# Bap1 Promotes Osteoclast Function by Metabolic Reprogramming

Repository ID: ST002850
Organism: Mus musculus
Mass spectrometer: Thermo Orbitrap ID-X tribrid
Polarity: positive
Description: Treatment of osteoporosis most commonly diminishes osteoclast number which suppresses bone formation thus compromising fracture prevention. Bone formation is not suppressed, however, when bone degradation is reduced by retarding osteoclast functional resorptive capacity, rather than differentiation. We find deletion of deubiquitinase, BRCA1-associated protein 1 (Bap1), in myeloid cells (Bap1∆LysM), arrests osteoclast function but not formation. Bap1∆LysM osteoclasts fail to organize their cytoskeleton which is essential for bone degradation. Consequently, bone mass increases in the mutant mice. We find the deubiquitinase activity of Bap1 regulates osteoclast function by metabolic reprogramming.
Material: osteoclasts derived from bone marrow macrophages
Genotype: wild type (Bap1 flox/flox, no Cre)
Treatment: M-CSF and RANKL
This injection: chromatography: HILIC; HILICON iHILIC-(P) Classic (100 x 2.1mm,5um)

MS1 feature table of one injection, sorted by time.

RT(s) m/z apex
77 382.197 8.1e4
77 467.333 6.4e4
78 233.150 1.4e5
78 539.319 9.0e4
78 326.208 7.5e4
80 146.027 1.6e5
80 247.111 1.4e5
80 294.145 1.3e5
80 104.037 4.9e4
82 508.340 1.7e5
82 304.133 1.6e5
82 559.309 6.6e4
83 551.319 1.6e5
83 599.340 1.3e5
83 320.182 8.9e4
85 334.143 1.3e5
85 417.235 1.1e5
85 458.261 1.1e5
85 316.187 1.1e5
85 749.531 8.1e4
85 187.108 6.4e4
87 269.161 1.5e5
87 589.461 7.2e4
88 440.251 1.7e5
88 335.106 1.6e5
88 317.182 1.6e5
88 403.219 1.4e5
88 134.081 1.3e5
88 422.203 1.2e5
88 421.208 1.2e5
88 511.288 1.1e5
88 343.197 1.1e5
88 466.230 1.0e5
88 598.320 9.0e4
88 116.071 8.6e4
88 312.192 8.5e4
92 247.167 1.5e5
92 90.055 1.1e5
92 215.139 5.5e4
92 288.253 2.8e4
